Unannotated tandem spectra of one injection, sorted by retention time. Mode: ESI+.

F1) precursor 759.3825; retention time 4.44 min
# Big peaks, > 33 %
437.1938 / 438.1948
# Mid-size peaks, 8–33 %
221.1106 / 232.0479 / 347.2611 / 361.9711 / 382.1980 / 439.2202 / 556.7792 / 757.3588

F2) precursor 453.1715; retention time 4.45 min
# Big peaks, > 33 %
453.1657
# Mid-size peaks, 8–33 %
361.3954
# Small peaks, ≤ 8 %
135.9421 / 155.0662 / 161.0891 / 197.9418 / 227.0451 / 304.0514 / 357.2003 / 392.2077

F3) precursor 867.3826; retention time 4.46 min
# Big peaks, > 33 %
453.1657
# Mid-size peaks, 8–33 %
437.1908 / 454.1712
# Small peaks, ≤ 8 %
323.1346 / 409.1587 / 452.8911 / 455.1648 / 456.1690 / 785.3046 / 807.7730

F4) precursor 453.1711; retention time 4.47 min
# Big peaks, > 33 %
453.1670
# Small peaks, ≤ 8 %
125.0025 / 189.1483 / 206.1371 / 236.9821 / 309.0134 / 361.2213 / 398.8734 / 412.0341 / 443.0590

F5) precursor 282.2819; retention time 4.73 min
# Big peaks, > 33 %
282.2791
# Mid-size peaks, 8–33 %
203.1036 / 260.0016 / 265.1554
# Small peaks, ≤ 8 %
103.0785 / 107.0895 / 138.9169 / 159.1173 / 177.1635 / 205.1325

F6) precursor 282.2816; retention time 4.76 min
# Big peaks, > 33 %
282.2792
# Small peaks, ≤ 8 %
117.0898 / 149.1385 / 150.0246 / 162.9741 / 203.1056 / 216.9659 / 221.1222 / 226.2061 / 241.9160

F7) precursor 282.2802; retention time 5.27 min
# Big peaks, > 33 %
282.2795
# Mid-size peaks, 8–33 %
169.0724 / 183.0829 / 202.1109 / 280.1703 / 280.1936
# Small peaks, ≤ 8 %
205.1242 / 222.0765 / 240.1334 / 261.9472

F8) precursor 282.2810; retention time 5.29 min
# Big peaks, > 33 %
282.2770
# Mid-size peaks, 8–33 %
280.1854
# Small peaks, ≤ 8 %
95.0862 / 135.1150 / 137.0960 / 156.1363 / 162.9800 / 170.1505 / 198.1943 / 199.1367

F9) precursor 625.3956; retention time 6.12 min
# Big peaks, > 33 %
625.3911
# Mid-size peaks, 8–33 %
120.1115 / 135.0735 / 226.9526 / 235.9421 / 252.1863 / 269.9543 / 338.2085 / 461.9460 / 544.1998

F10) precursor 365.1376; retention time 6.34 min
# Big peaks, > 33 %
365.1353
# Mid-size peaks, 8–33 %
158.9604 / 363.2406
# Small peaks, ≤ 8 %
162.9769 / 268.1556 / 289.1798 / 301.8936 / 317.1241 / 327.1997 / 341.2237

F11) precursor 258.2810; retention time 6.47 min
# Big peaks, > 33 %
258.2788
# Mid-size peaks, 8–33 %
256.2986
# Small peaks, ≤ 8 %
124.1119 / 127.1480 / 174.9980 / 215.1055 / 219.1002 / 222.9225 / 228.1472 / 256.2564

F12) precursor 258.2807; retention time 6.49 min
# Big peaks, > 33 %
258.2790
# Mid-size peaks, 8–33 %
256.2985
# Small peaks, ≤ 8 %
74.9359 / 114.9442 / 127.1145 / 133.0755 / 141.9575 / 172.8852 / 187.1476 / 242.2757

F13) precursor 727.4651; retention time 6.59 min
# Big peaks, > 33 %
727.4598
# Mid-size peaks, 8–33 %
107.9668 / 226.9476 / 277.2033 / 305.1844 / 323.1638 / 328.1526 / 365.1326 / 373.9015 / 439.2183

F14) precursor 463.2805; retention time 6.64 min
# Big peaks, > 33 %
463.2787
# Mid-size peaks, 8–33 %
134.0943 / 154.9894 / 173.0602 / 221.1400 / 289.1930 / 353.1270 / 355.2208 / 392.2118 / 460.7931

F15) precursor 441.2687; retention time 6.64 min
# Big peaks, > 33 %
165.1180 / 188.1124 / 205.1126 / 213.0524 / 237.1232 / 288.9267 / 343.2152 / 365.1549 / 371.1409 / 439.7642

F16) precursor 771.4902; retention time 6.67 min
# Big peaks, > 33 %
771.4833
# Small peaks, ≤ 8 %
158.9599 / 293.7527 / 331.1801 / 467.1610 / 498.8969 / 544.7740 / 636.9440 / 644.7990 / 717.3408

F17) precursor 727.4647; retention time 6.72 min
# Big peaks, > 33 %
727.4592
# Small peaks, ≤ 8 %
148.1268 / 410.3072 / 583.4662 / 673.7847 / 680.9435 / 723.4052 / 723.8976 / 724.6406 / 725.5157

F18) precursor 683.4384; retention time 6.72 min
# Big peaks, > 33 %
683.4327
# Small peaks, ≤ 8 %
189.1293 / 234.9370 / 252.8976 / 301.1365 / 370.2233 / 391.2036 / 492.8519 / 610.3254 / 623.3853

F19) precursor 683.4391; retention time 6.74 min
# Big peaks, > 33 %
683.4343
# Small peaks, ≤ 8 %
107.0896 / 240.9606 / 271.1590 / 341.0801 / 427.8467 / 435.2351 / 597.3193 / 598.3358 / 680.7514

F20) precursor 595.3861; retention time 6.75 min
# Big peaks, > 33 %
595.3823
# Small peaks, ≤ 8 %
139.0696 / 184.1049 / 185.0771 / 252.1923 / 253.1034 / 264.1454 / 278.1051 / 291.3226 / 342.1509

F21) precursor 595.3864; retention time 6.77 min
# Big peaks, > 33 %
595.3818
# Small peaks, ≤ 8 %
128.0471 / 199.0943 / 201.0650 / 226.9507 / 347.1628 / 509.2625 / 554.2453 / 592.7374 / 593.3702

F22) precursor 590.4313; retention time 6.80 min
# Big peaks, > 33 %
590.4260
# Mid-size peaks, 8–33 %
158.9616 / 163.1087 / 244.9467 / 247.2103 / 291.2329 / 292.2335 / 469.2328 / 573.3949 / 574.4103

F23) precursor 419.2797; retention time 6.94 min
# Big peaks, > 33 %
419.2762
# Small peaks, ≤ 8 %
112.0456 / 127.0359 / 155.0689 / 163.1471 / 167.0959 / 204.1135 / 243.1375 / 293.1392 / 323.8331

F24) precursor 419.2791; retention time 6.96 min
# Big peaks, > 33 %
419.2762
# Small peaks, ≤ 8 %
135.0066 / 171.0616 / 199.0922 / 264.8710 / 298.2842 / 334.1726 / 350.8725 / 416.1220 / 417.2718

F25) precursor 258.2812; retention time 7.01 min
# Big peaks, > 33 %
258.2784
# Mid-size peaks, 8–33 %
240.2627
# Small peaks, ≤ 8 %
100.9197 / 163.1444 / 173.1309 / 176.9940 / 207.1786 / 215.1842 / 256.2567 / 256.2972

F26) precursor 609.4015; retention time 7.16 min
# Big peaks, > 33 %
609.3983
# Mid-size peaks, 8–33 %
171.0625 / 534.0143 / 543.2990 / 605.4221 / 606.4258 / 607.2783
# Small peaks, ≤ 8 %
227.1234 / 227.9580 / 542.5292

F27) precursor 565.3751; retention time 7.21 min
# Big peaks, > 33 %
565.3710
# Mid-size peaks, 8–33 %
135.0618 / 158.9618 / 226.9535 / 362.9292 / 562.4008 / 563.8508
# Small peaks, ≤ 8 %
261.1457 / 296.9583 / 325.0662

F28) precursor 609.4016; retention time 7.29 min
# Big peaks, > 33 %
609.3964
# Mid-size peaks, 8–33 %
226.9499 / 350.8680 / 354.0254 / 606.4243 / 607.8917
# Small peaks, ≤ 8 %
183.1017 / 187.0684 / 580.0003 / 603.9257

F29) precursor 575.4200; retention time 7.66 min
# Big peaks, > 33 %
575.4141
# Mid-size peaks, 8–33 %
190.8824 / 226.9556 / 249.1670 / 356.9034 / 385.0201 / 393.1900 / 455.3089 / 506.9088 / 525.3109

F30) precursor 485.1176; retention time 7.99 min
# Big peaks, > 33 %
485.1124
# Mid-size peaks, 8–33 %
482.3127
# Small peaks, ≤ 8 %
108.0888 / 163.1166 / 166.0709 / 226.9520 / 258.1568 / 274.9482 / 313.0893 / 446.8677

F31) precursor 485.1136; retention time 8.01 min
# Big peaks, > 33 %
485.1108
# Mid-size peaks, 8–33 %
188.1020 / 268.1429 / 331.0799 / 350.8930 / 359.0733 / 374.8416 / 403.8710 / 482.2964 / 483.0402

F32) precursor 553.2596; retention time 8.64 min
# Big peaks, > 33 %
553.2543
# Small peaks, ≤ 8 %
218.1261 / 349.1967 / 351.8947 / 403.0154 / 419.1832 / 420.8938 / 511.3199 / 518.3235 / 536.9949

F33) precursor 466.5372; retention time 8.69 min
# Big peaks, > 33 %
466.5335
# Mid-size peaks, 8–33 %
243.9416
# Small peaks, ≤ 8 %
135.0493 / 187.8612 / 226.9495 / 245.0713 / 261.0746 / 381.3225 / 416.4373 / 422.2329

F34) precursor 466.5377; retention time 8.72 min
# Big peaks, > 33 %
466.5361
# Mid-size peaks, 8–33 %
144.0780 / 298.1461 / 399.2357
# Small peaks, ≤ 8 %
134.0944 / 135.0549 / 175.0928 / 239.1535 / 313.1596 / 461.1630

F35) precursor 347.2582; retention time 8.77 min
# Big peaks, > 33 %
178.9006 / 179.1802 / 198.0178 / 216.0438 / 237.1113 / 249.1076 / 303.9687 / 304.2533 / 307.2000 / 345.2295

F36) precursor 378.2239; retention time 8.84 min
# Big peaks, > 33 %
378.2219
# Mid-size peaks, 8–33 %
182.0964
# Small peaks, ≤ 8 %
90.9783 / 107.9736 / 143.0860 / 154.0826 / 156.1388 / 178.0710 / 196.1039 / 376.2319

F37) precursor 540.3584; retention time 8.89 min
# Big peaks, > 33 %
540.3527
# Mid-size peaks, 8–33 %
117.0920 / 158.9617 / 410.2828 / 473.9528 / 498.5103 / 537.2427 / 537.6302 / 537.8702
# Small peaks, ≤ 8 %
538.3884

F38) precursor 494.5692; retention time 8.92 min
# Big peaks, > 33 %
494.5644
# Mid-size peaks, 8–33 %
226.9526 / 235.1049 / 240.1642 / 246.9134 / 288.9183 / 331.6699 / 471.8152
# Small peaks, ≤ 8 %
134.0898 / 437.8426

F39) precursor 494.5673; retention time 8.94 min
# Big peaks, > 33 %
494.5666
# Mid-size peaks, 8–33 %
133.0869 / 226.9484 / 460.2802
# Small peaks, ≤ 8 %
241.8234 / 250.0193 / 270.3174 / 341.1280 / 362.9201 / 411.7238

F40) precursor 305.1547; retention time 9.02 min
# Big peaks, > 33 %
305.1529
# Mid-size peaks, 8–33 %
58.8937 / 107.0834 / 189.0855 / 238.9134 / 247.1385
# Small peaks, ≤ 8 %
171.0839 / 193.1134 / 237.1937 / 263.1951

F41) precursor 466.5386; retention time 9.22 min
# Big peaks, > 33 %
135.0801 / 201.0932 / 242.2746 / 271.3290 / 354.0922 / 464.3734

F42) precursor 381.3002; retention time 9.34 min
# Big peaks, > 33 %
381.2964
# Small peaks, ≤ 8 %
109.1012 / 117.0661 / 208.1422 / 226.0055 / 242.9226 / 365.4437 / 373.2928 / 379.2985 / 379.7888

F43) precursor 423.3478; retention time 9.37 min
# Big peaks, > 33 %
423.3449
# Mid-size peaks, 8–33 %
306.1482 / 313.2055 / 369.1941
# Small peaks, ≤ 8 %
180.9188 / 191.1769 / 218.9113 / 342.2207 / 350.1677 / 386.2164

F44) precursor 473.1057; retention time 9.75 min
# Big peaks, > 33 %
471.1054 / 473.1032
# Mid-size peaks, 8–33 %
116.0533 / 172.1153 / 174.1122
# Small peaks, ≤ 8 %
257.8694 / 268.0155 / 286.0346 / 402.7996 / 471.3301

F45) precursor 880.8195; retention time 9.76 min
# Big peaks, > 33 %
471.1055 / 473.1024
# Mid-size peaks, 8–33 %
172.1179 / 226.9507 / 472.1103 / 474.1068 / 475.0993
# Small peaks, ≤ 8 %
166.1301 / 263.1200 / 592.0029

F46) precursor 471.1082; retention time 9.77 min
# Big peaks, > 33 %
471.1060
# Mid-size peaks, 8–33 %
172.1152
# Small peaks, ≤ 8 %
116.0531 / 173.1196 / 268.0273 / 286.0485 / 288.0383 / 395.1521 / 468.5387 / 469.3178

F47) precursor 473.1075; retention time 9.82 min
# Big peaks, > 33 %
471.1045 / 473.1017
# Mid-size peaks, 8–33 %
172.1138 / 471.3256
# Small peaks, ≤ 8 %
116.0517 / 200.9515 / 246.2759 / 269.9609 / 286.0288 / 389.2498

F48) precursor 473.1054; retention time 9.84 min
# Big peaks, > 33 %
471.1003 / 473.0998
# Mid-size peaks, 8–33 %
116.0504 / 172.1145 / 286.0359 / 471.3299
# Small peaks, ≤ 8 %
132.9879 / 219.1054 / 226.9491 / 438.2619

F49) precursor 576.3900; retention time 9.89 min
# Big peaks, > 33 %
158.9669 / 193.1213 / 217.1033 / 219.1345 / 287.1348 / 333.1930 / 443.8715 / 523.9329 / 573.5030 / 574.8887

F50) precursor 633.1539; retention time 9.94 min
# Big peaks, > 33 %
633.1527
# Mid-size peaks, 8–33 %
158.9647 / 226.9529 / 362.9241 / 430.9133 / 598.3952 / 598.9116
# Small peaks, ≤ 8 %
192.0311 / 566.8948 / 631.4191

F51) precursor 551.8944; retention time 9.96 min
# Big peaks, > 33 %
123.1207 / 133.0916 / 144.0807 / 210.1159 / 226.9557 / 491.3075 / 543.3895 / 543.9075 / 549.3472 / 551.8909

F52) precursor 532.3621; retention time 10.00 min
# Big peaks, > 33 %
532.3581
# Mid-size peaks, 8–33 %
226.9509
# Small peaks, ≤ 8 %
158.9640 / 243.1438 / 268.9971 / 362.9253 / 395.2205 / 490.8924 / 529.3776 / 530.3788

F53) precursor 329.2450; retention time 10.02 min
# Big peaks, > 33 %
329.2426
# Mid-size peaks, 8–33 %
189.0968 / 261.0672 / 268.2765 / 284.3034 / 285.2810 / 286.2820 / 288.3109 / 326.3490
# Small peaks, ≤ 8 %
263.1306

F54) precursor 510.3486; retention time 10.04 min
# Big peaks, > 33 %
510.3449
# Mid-size peaks, 8–33 %
508.5783
# Small peaks, ≤ 8 %
177.1106 / 226.9476 / 306.8927 / 471.1036 / 499.3589 / 499.8491 / 507.3666 / 508.3688

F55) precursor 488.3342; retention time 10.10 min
# Big peaks, > 33 %
488.3327
# Small peaks, ≤ 8 %
188.1017 / 226.9483 / 296.1906 / 362.9300 / 419.0008 / 477.8393 / 485.3509 / 486.2994 / 486.3545

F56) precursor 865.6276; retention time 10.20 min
# Big peaks, > 33 %
865.6202
# Mid-size peaks, 8–33 %
226.9543 / 242.9294 / 343.1304 / 362.9145 / 388.8497 / 444.8795 / 465.2236 / 496.5526 / 834.2339

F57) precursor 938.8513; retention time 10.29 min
# Big peaks, > 33 %
226.9529 / 466.5353 / 467.5325
# Mid-size peaks, 8–33 %
322.1519 / 395.1305 / 413.2720 / 468.5726 / 469.3715 / 798.2651 / 900.0226

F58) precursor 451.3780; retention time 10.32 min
# Big peaks, > 33 %
451.3745
# Mid-size peaks, 8–33 %
413.2632 / 449.2020
# Small peaks, ≤ 8 %
175.9580 / 314.1399 / 381.2906 / 448.2828

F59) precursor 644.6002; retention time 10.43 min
# Big peaks, > 33 %
644.5957
# Small peaks, ≤ 8 %
226.9517 / 362.9247 / 442.8631 / 475.3592 / 521.4238 / 574.8365 / 641.3036 / 642.4070 / 642.4392

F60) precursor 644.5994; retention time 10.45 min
# Big peaks, > 33 %
644.5959
# Small peaks, ≤ 8 %
158.9628 / 226.9523 / 249.9128 / 374.8856 / 439.1563 / 442.8598 / 621.7529 / 624.5501 / 642.4073

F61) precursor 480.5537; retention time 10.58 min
# Big peaks, > 33 %
480.5522
# Small peaks, ≤ 8 %
184.8869 / 228.2620 / 252.8729 / 256.2649 / 256.2994 / 286.8025 / 325.8173 / 408.7133 / 423.3271

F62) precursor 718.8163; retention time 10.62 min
# Big peaks, > 33 %
158.9635 / 177.1137 / 226.9524 / 270.0497 / 359.2582 / 362.9347 / 379.9337 / 413.2646 / 430.9210 / 718.8115

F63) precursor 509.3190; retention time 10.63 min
# Big peaks, > 33 %
509.3152
# Small peaks, ≤ 8 %
226.9534 / 306.8944 / 346.7814 / 453.7838 / 471.8093 / 474.7943 / 491.4349 / 506.5676 / 507.5299

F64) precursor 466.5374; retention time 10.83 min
# Big peaks, > 33 %
466.5337
# Small peaks, ≤ 8 %
158.9647 / 226.9513 / 242.2853 / 243.2746 / 271.3366 / 285.8258 / 323.2502 / 460.4207 / 464.4961

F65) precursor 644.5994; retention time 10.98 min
# Big peaks, > 33 %
644.5934
# Mid-size peaks, 8–33 %
226.9498
# Small peaks, ≤ 8 %
158.9594 / 159.9622 / 184.8903 / 240.9021 / 262.8985 / 377.2185 / 430.9138 / 642.5870

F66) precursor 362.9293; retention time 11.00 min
# Big peaks, > 33 %
158.9630 / 226.9511
# Mid-size peaks, 8–33 %
284.2957 / 360.2372 / 361.1370 / 361.2327
# Small peaks, ≤ 8 %
227.0064 / 227.9596 / 242.1516 / 296.1049

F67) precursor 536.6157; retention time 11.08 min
# Big peaks, > 33 %
536.6102
# Mid-size peaks, 8–33 %
280.8938 / 282.2865 / 453.7805 / 471.7884 / 489.8140 / 493.5420 / 499.2724 / 534.5483 / 534.5980

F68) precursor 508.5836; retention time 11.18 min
# Big peaks, > 33 %
508.5774
# Mid-size peaks, 8–33 %
158.9793 / 228.9566 / 256.2637 / 268.2988 / 270.3271 / 273.8004 / 306.8867 / 472.8444 / 506.5653

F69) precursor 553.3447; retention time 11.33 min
# Big peaks, > 33 %
497.2785 / 498.2812
# Mid-size peaks, 8–33 %
441.2143
# Small peaks, ≤ 8 %
442.2192 / 499.2835 / 550.5515 / 550.6277 / 551.3442 / 551.6140 / 553.3453

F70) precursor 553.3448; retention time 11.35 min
# Big peaks, > 33 %
497.2769 / 498.2837
# Mid-size peaks, 8–33 %
340.3342 / 387.3280 / 441.2169 / 442.2211 / 499.2789 / 550.6320 / 551.6349
# Small peaks, ≤ 8 %
397.8015

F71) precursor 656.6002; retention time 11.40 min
# Big peaks, > 33 %
656.5939
# Small peaks, ≤ 8 %
184.8844 / 226.9525 / 229.0501 / 362.9168 / 456.8343 / 522.4550 / 524.8374 / 587.5601 / 625.4695

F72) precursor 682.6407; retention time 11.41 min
# Big peaks, > 33 %
146.1159 / 150.1320 / 226.9559 / 282.2794 / 362.9192 / 437.1682 / 498.9063 / 664.4921 / 679.5578 / 680.4523

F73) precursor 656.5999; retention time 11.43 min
# Big peaks, > 33 %
656.5932
# Mid-size peaks, 8–33 %
158.9645 / 226.9517
# Small peaks, ≤ 8 %
173.1600 / 420.8778 / 524.8173 / 621.8763 / 621.9111 / 653.5204 / 654.4675

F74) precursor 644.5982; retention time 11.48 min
# Big peaks, > 33 %
644.5910
# Mid-size peaks, 8–33 %
125.0982 / 226.9507 / 238.9532 / 628.6384 / 641.6187
# Small peaks, ≤ 8 %
174.9399 / 350.3422 / 517.8831 / 642.5733

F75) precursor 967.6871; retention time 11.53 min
# Big peaks, > 33 %
665.4503 / 967.6752
# Mid-size peaks, 8–33 %
216.9223 / 226.9526 / 320.8694 / 359.2565 / 375.2882 / 666.4460 / 667.4528 / 760.8085

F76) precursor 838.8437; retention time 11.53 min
# Big peaks, > 33 %
226.9502
# Mid-size peaks, 8–33 %
158.9666 / 362.9251 / 371.1586 / 430.9157 / 498.8951 / 566.8939 / 634.8735 / 635.8641 / 770.8584

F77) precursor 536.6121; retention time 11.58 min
# Big peaks, > 33 %
536.6122
# Mid-size peaks, 8–33 %
226.9552 / 282.3162 / 284.2927 / 438.5046 / 491.4299 / 533.8297 / 534.5581
# Small peaks, ≤ 8 %
282.2874 / 534.3947

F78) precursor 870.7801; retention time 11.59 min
# Big peaks, > 33 %
226.9508
# Mid-size peaks, 8–33 %
158.9606 / 298.1528 / 362.9293 / 430.9110 / 566.8857 / 592.2550 / 593.2723 / 736.8676 / 867.7153

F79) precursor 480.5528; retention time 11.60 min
# Big peaks, > 33 %
480.5481
# Mid-size peaks, 8–33 %
242.2785
# Small peaks, ≤ 8 %
99.1164 / 175.9577 / 286.8860 / 292.1351 / 315.1562 / 340.3490 / 442.3099 / 446.7791

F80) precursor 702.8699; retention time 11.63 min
# Big peaks, > 33 %
226.9511 / 362.9261 / 430.9129
# Mid-size peaks, 8–33 %
158.9645 / 227.9599 / 294.9442 / 431.9174 / 498.9011 / 566.8876
# Small peaks, ≤ 8 %
702.8719

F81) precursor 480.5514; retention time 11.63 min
# Big peaks, > 33 %
480.5473
# Mid-size peaks, 8–33 %
345.1322 / 441.3358 / 478.2836
# Small peaks, ≤ 8 %
242.2820 / 243.9360 / 270.3169 / 411.2155 / 438.0097 / 476.1836

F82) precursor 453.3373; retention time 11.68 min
# Big peaks, > 33 %
453.3354
# Mid-size peaks, 8–33 %
187.0382
# Small peaks, ≤ 8 %
149.1295 / 188.0374 / 205.0471 / 228.2705 / 238.1522 / 252.8702 / 451.3022 / 451.5179

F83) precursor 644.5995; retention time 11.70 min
# Big peaks, > 33 %
644.5932
# Small peaks, ≤ 8 %
158.9617 / 226.9490 / 428.7322 / 444.8754 / 630.6201 / 641.4426 / 642.4229 / 642.5803 / 642.9245

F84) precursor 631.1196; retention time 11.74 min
# Big peaks, > 33 %
158.9638 / 226.9508 / 362.9262
# Mid-size peaks, 8–33 %
227.9531 / 301.1771 / 301.2669 / 430.9156 / 498.8942 / 629.3870 / 629.5616

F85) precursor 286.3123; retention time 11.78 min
# Big peaks, > 33 %
286.3113
# Mid-size peaks, 8–33 %
122.0674 / 226.9467 / 284.2953
# Small peaks, ≤ 8 %
139.1684 / 174.8588 / 182.0881 / 216.9284 / 253.1925 / 284.3327

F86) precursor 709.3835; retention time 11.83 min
# Big peaks, > 33 %
644.5935
# Mid-size peaks, 8–33 %
147.1357 / 226.9520 / 247.8282 / 387.3878 / 583.8719 / 645.6032 / 646.5972 / 671.5259 / 706.5027

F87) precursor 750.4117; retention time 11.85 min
# Big peaks, > 33 %
709.3795 / 710.3846 / 711.3804
# Mid-size peaks, 8–33 %
226.9485 / 712.3835
# Small peaks, ≤ 8 %
693.3500 / 694.3599 / 702.8762 / 746.8532 / 747.8493

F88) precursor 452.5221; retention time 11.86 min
# Big peaks, > 33 %
452.5196
# Mid-size peaks, 8–33 %
187.0389 / 261.0153
# Small peaks, ≤ 8 %
141.1619 / 158.9847 / 169.8163 / 190.9791 / 344.3083 / 366.4044 / 413.2686

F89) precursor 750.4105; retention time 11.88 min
# Big peaks, > 33 %
709.3790 / 710.3834 / 711.3801
# Mid-size peaks, 8–33 %
712.3814 / 713.3770
# Small peaks, ≤ 8 %
653.3229 / 693.3511 / 694.3556 / 695.3423 / 747.8477

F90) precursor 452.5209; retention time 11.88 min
# Big peaks, > 33 %
452.5198
# Mid-size peaks, 8–33 %
187.0372 / 370.8250 / 389.1163 / 403.2746 / 450.4241 / 450.5060
# Small peaks, ≤ 8 %
188.0416 / 250.9454 / 449.9359

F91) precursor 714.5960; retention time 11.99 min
# Big peaks, > 33 %
644.5927 / 645.5989
# Mid-size peaks, 8–33 %
362.9193 / 372.8677 / 646.5990 / 712.7006
# Small peaks, ≤ 8 %
158.9610 / 158.9823 / 319.2229 / 430.9164

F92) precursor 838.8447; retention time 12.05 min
# Big peaks, > 33 %
226.9530 / 566.8930
# Mid-size peaks, 8–33 %
158.9641 / 362.9234 / 430.9100 / 498.8984 / 634.8805 / 702.8666 / 702.9827 / 836.6401

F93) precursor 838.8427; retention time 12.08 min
# Big peaks, > 33 %
226.9514 / 430.9124 / 566.8904 / 702.8552
# Mid-size peaks, 8–33 %
362.9239 / 555.2462 / 634.8680 / 770.8639 / 835.6241 / 836.6337

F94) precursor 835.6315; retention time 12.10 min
# Big peaks, > 33 %
226.9512 / 430.9073
# Mid-size peaks, 8–33 %
158.9655 / 362.9240 / 498.8891 / 566.8879 / 634.8790 / 702.8625 / 770.8536 / 835.6222

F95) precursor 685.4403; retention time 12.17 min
# Big peaks, > 33 %
685.4392
# Small peaks, ≤ 8 %
226.9522

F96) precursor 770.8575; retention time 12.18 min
# Big peaks, > 33 %
226.9514 / 430.9157 / 498.8977
# Mid-size peaks, 8–33 %
158.9650 / 362.9272 / 431.9297 / 473.0774 / 566.8934 / 635.8710 / 702.8672

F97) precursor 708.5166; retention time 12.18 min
# Big peaks, > 33 %
439.2037 / 495.2689 / 496.2668 / 551.3292 / 552.3364 / 607.3922 / 663.4563 / 664.4583 / 708.5117
# Mid-size peaks, 8–33 %
440.2046

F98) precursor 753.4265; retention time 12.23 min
# Big peaks, > 33 %
685.4368 / 686.4418 / 709.3865 / 711.3781
# Mid-size peaks, 8–33 %
362.9341 / 687.4458 / 710.3857 / 712.3863 / 753.4235
# Small peaks, ≤ 8 %
750.6341

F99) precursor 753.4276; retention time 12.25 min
# Big peaks, > 33 %
685.4361 / 686.4391 / 709.3770
# Mid-size peaks, 8–33 %
226.9548 / 687.4414 / 710.3895 / 711.3818 / 712.3942
# Small peaks, ≤ 8 %
713.3831 / 753.4235

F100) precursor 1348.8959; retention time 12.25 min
# Big peaks, > 33 %
685.4365 / 686.4368
# Mid-size peaks, 8–33 %
226.9537 / 498.9039 / 566.8893 / 687.4451 / 1348.8961
# Small peaks, ≤ 8 %
216.9260 / 354.8851 / 1124.0709

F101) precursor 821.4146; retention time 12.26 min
# Big peaks, > 33 %
685.4384 / 686.4343
# Mid-size peaks, 8–33 %
158.9648 / 161.1105 / 163.1376 / 226.9497 / 539.2642 / 540.2705 / 687.4346 / 818.5619

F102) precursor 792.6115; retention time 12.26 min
# Big peaks, > 33 %
130.1576
# Mid-size peaks, 8–33 %
126.1049 / 131.1623 / 133.0794 / 136.1132 / 226.9521 / 430.9166 / 508.5407 / 685.4377 / 792.6222

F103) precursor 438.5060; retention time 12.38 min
# Big peaks, > 33 %
438.4996
# Mid-size peaks, 8–33 %
183.0883 / 324.9156 / 371.1582
# Small peaks, ≤ 8 %
185.8917 / 218.0993 / 242.2694 / 304.9723 / 373.2397 / 421.6613

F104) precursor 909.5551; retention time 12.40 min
# Big peaks, > 33 %
226.9516 / 631.2493 / 632.2515 / 634.8790 / 909.5466
# Mid-size peaks, 8–33 %
362.9244 / 498.8976 / 537.2283 / 582.2161 / 770.8511

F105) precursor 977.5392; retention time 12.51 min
# Big peaks, > 33 %
226.9513
# Mid-size peaks, 8–33 %
362.9289 / 430.9109 / 466.5373 / 467.5351 / 494.5700 / 495.5685 / 631.2463 / 838.8366 / 932.5388

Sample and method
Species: Cyanobacteria
Acquired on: maXis
Preparation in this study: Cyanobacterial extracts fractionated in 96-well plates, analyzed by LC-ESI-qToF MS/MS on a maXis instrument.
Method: LC-ESI-qToF MS/MS, maXis
Data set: Cyanobacteria
